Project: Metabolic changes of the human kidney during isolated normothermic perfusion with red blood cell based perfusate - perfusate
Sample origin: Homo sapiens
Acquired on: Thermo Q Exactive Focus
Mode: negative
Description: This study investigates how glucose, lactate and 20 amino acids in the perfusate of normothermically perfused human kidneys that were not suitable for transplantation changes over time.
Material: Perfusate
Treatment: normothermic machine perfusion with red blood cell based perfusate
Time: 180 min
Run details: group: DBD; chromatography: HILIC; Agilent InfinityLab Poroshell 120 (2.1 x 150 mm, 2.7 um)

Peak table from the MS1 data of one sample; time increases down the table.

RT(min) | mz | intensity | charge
16.81 | 78.959 | 1.2e5 | -
16.82 | 76.970 | 6.8e4 | -
16.84 | 78.958 | 1.4e5 | -
16.84 | 115.007 | 1.9e5 | -
16.84 | 130.060 | 3.2e4 | -
16.85 | 175.016 | 1.2e5 | -
16.87 | 174.895 | 1.5e5 | -
16.87 | 119.000 | 5.5e4 | -
16.87 | 92.034 | 2.5e5 | -
16.87 | 120.035 | 1.5e5 | -
16.88 | 136.991 | 7.0e4 | -
16.88 | 125.900 | 4.1e4 | -
16.90 | 156.895 | 3.1e4 | -
16.92 | 175.005 | 3.6e4 | -
16.93 | 78.958 | 1.4e5 | -
16.93 | 174.899 | 4.4e4 | -
16.94 | 175.019 | 1.5e5 | -
16.94 | 125.900 | 3.1e4 | -
16.95 | 174.893 | 1.5e5 | -
16.97 | 125.900 | 3.1e4 | -
16.97 | 174.907 | 2.9e4 | -
16.99 | 175.020 | 1.2e5 | -
16.99 | 136.991 | 7.0e4 | -
16.99 | 76.970 | 5.3e4 | -
17.00 | 115.007 | 1.8e5 | -
17.00 | 78.958 | 1.5e5 | -
17.00 | 174.893 | 1.2e5 | -
17.00 | 80.974 | 1.0e5 | -
17.00 | 118.999 | 4.8e4 | -
17.00 | 374.865 | 3.5e4 | -
17.01 | 76.970 | 6.2e4 | -
17.03 | 78.958 | 1.5e5 | -
17.03 | 130.060 | 3.1e4 | -
17.05 | 119.070 | 5.8e4 | -
17.05 | 140.986 | 9.2e4 | -
17.05 | 118.999 | 4.4e4 | -
17.06 | 228.008 | 3.9e4 | -
17.07 | 171.102 | 1.6e5 | -
17.09 | 115.007 | 1.8e5 | -
17.10 | 125.900 | 3.1e4 | -
17.11 | 76.970 | 7.0e4 | -
17.11 | 130.060 | 3.3e4 | -
17.14 | 115.007 | 1.9e5 | 1
17.14 | 119.069 | 5.6e4 | -
17.14 | 78.958 | 1.6e5 | -
17.15 | 218.852 | 6.8e4 | -
17.16 | 294.831 | 2.3e5 | 1
17.16 | 217.853 | 2.3e5 | -
17.16 | 214.859 | 1.1e5 | -
17.17 | 78.958 | 1.5e5 | -
17.19 | 174.894 | 1.4e5 | -
17.21 | 229.001 | 7.9e4 | -
17.24 | 175.016 | 1.2e5 | -
17.24 | 125.900 | 3.2e4 | -
17.26 | 78.958 | 1.4e5 | -
17.26 | 119.070 | 5.5e4 | -
17.27 | 88.988 | 1.2e5 | -
17.27 | 95.980 | 1.5e5 | -
17.27 | 125.900 | 3.6e4 | -
17.27 | 122.025 | 3.5e4 | -
17.30 | 130.060 | 2.9e4 | -
17.32 | 162.982 | 8.4e4 | -
17.33 | 119.000 | 5.4e4 | -
17.33 | 174.894 | 1.5e5 | -
17.35 | 78.958 | 1.5e5 | -
17.36 | 393.877 | 2.8e4 | -
17.38 | 130.060 | 3.1e4 | -
17.42 | 118.999 | 5.5e4 | -
17.43 | 115.007 | 1.8e5 | -
17.45 | 78.958 | 1.6e5 | -
17.47 | 175.017 | 1.4e5 | -
17.47 | 115.040 | 1.4e5 | -
17.49 | 78.958 | 1.5e5 | -
17.50 | 131.071 | 4.5e4 | -
17.52 | 174.896 | 1.5e5 | -
17.52 | 79.956 | 2.9e4 | -
17.53 | 78.958 | 1.6e5 | -
17.54 | 125.900 | 3.5e4 | -
17.55 | 175.018 | 1.5e5 | -
17.55 | 76.970 | 6.3e4 | -
17.55 | 119.069 | 5.7e4 | -
17.58 | 78.958 | 1.6e5 | -
17.58 | 76.970 | 6.8e4 | -
17.60 | 174.893 | 1.4e5 | -
17.60 | 168.988 | 2.9e4 | -
17.61 | 174.899 | 6.9e4 | -
17.62 | 115.007 | 1.8e5 | -
17.64 | 138.019 | 6.3e4 | -
17.65 | 136.991 | 6.8e4 | -
17.66 | 76.970 | 6.8e4 | -
17.66 | 228.009 | 2.9e4 | -
17.68 | 174.894 | 1.4e5 | -
17.69 | 175.020 | 7.7e4 | -
17.69 | 118.999 | 5.2e4 | -
17.69 | 119.071 | 3.1e4 | -
17.70 | 78.958 | 1.5e5 | -
17.76 | 78.958 | 1.5e5 | -
17.76 | 174.897 | 9.1e4 | -
17.76 | 122.025 | 3.8e4 | -
17.77 | 78.958 | 1.4e5 | -
17.77 | 174.899 | 4.5e4 | -
17.79 | 151.061 | 4.5e4 | -
17.80 | 125.900 | 3.1e4 | -
17.80 | 115.007 | 1.9e5 | -
17.82 | 174.895 | 1.2e5 | -
17.82 | 76.970 | 7.0e4 | -
17.83 | 119.001 | 4.7e4 | -
17.85 | 214.859 | 1.7e5 | -
17.85 | 174.893 | 1.3e5 | -
17.85 | 175.017 | 1.1e5 | -
17.85 | 218.852 | 8.1e4 | -
17.85 | 125.900 | 3.1e4 | -
17.86 | 78.958 | 1.4e5 | -
17.86 | 118.999 | 5.1e4 | -
17.87 | 156.894 | 3.1e4 | -
17.88 | 115.007 | 1.9e5 | -
17.88 | 143.071 | 8.8e4 | -
17.88 | 76.970 | 6.8e4 | -
17.88 | 119.069 | 5.8e4 | -
17.89 | 159.077 | 2.8e4 | -
17.91 | 119.001 | 4.3e4 | -
17.92 | 156.894 | 2.9e4 | -
17.92 | 78.958 | 1.4e5 | -
17.96 | 175.018 | 1.4e5 | -
17.96 | 119.069 | 5.3e4 | -
17.98 | 103.040 | 1.5e5 | -
17.99 | 174.894 | 1.3e5 | -
17.99 | 214.859 | 1.5e5 | -
17.99 | 218.852 | 9.4e4 | -
17.99 | 292.836 | 4.0e4 | -
18.00 | 78.959 | 8.9e4 | -
18.00 | 78.958 | 1.5e5 | -
18.01 | 76.970 | 6.9e4 | -
18.01 | 130.060 | 4.3e4 | -
18.02 | 118.999 | 5.0e4 | -
18.03 | 115.007 | 1.8e5 | -
18.05 | 125.900 | 3.4e4 | -
18.05 | 434.832 | 3.5e4 | -
18.05 | 168.988 | 2.9e4 | -
18.06 | 78.958 | 1.4e5 | -
18.06 | 358.906 | 4.2e4 | -
18.07 | 76.970 | 6.4e4 | -
18.09 | 174.899 | 4.0e4 | -
18.09 | 424.861 | 2.9e4 | -
18.11 | 119.000 | 5.6e4 | -
18.13 | 175.018 | 1.3e5 | -
18.13 | 174.892 | 9.1e4 | -
18.13 | 79.956 | 2.9e4 | -
18.13 | 125.900 | 2.8e4 | -
18.14 | 119.070 | 5.5e4 | -
18.15 | 360.957 | 8.4e4 | 1
18.15 | 174.895 | 1.3e5 | -
18.15 | 119.001 | 5.8e4 | -
18.16 | 175.020 | 9.8e4 | -
18.17 | 159.077 | 2.9e4 | -
18.18 | 118.999 | 4.3e4 | -
18.19 | 76.970 | 6.6e4 | -
18.20 | 119.069 | 5.5e4 | -
18.21 | 174.892 | 9.2e4 | -
18.21 | 228.008 | 3.5e4 | -
18.21 | 78.958 | 1.4e5 | -
18.24 | 125.900 | 2.9e4 | -
18.26 | 78.958 | 1.3e5 | -
18.26 | 74.033 | 4.4e4 | -
18.26 | 384.903 | 3.0e4 | -
18.28 | 76.970 | 6.9e4 | -
18.29 | 174.895 | 1.1e5 | -
18.32 | 78.958 | 1.2e5 | -
18.33 | 119.070 | 4.3e4 | -
18.34 | 119.000 | 5.4e4 | -
18.35 | 105.019 | 1.5e5 | -
18.35 | 122.025 | 3.0e4 | -
18.36 | 174.894 | 1.1e5 | -
18.36 | 159.102 | 6.8e4 | -
18.36 | 342.947 | 4.5e4 | -
18.38 | 119.069 | 5.7e4 | -
18.40 | 130.060 | 3.4e4 | -
18.41 | 174.894 | 1.1e5 | -
18.41 | 76.970 | 7.4e4 | -
18.41 | 119.000 | 5.4e4 | -
18.44 | 111.000 | 5.7e4 | -
18.45 | 175.017 | 1.0e5 | -
18.49 | 119.069 | 5.7e4 | -
18.51 | 174.896 | 8.3e4 | -
18.51 | 122.024 | 3.3e4 | -
18.52 | 78.959 | 7.4e4 | -
18.52 | 76.970 | 7.1e4 | -
18.55 | 118.999 | 4.5e4 | -
18.55 | 125.900 | 3.7e4 | -
18.55 | 749.124 | 3.2e4 | -
18.55 | 332.083 | 1.7e5 | -
18.55 | 202.035 | 3.8e4 | -
18.56 | 372.970 | 3.1e4 | -
18.56 | 79.956 | 2.9e4 | -
18.57 | 78.958 | 1.0e5 | -
18.59 | 76.970 | 6.5e4 | -
18.60 | 140.986 | 1.0e5 | -
18.60 | 430.836 | 7.3e4 | -
18.60 | 420.924 | 3.2e4 | -
18.60 | 79.956 | 3.0e4 | -
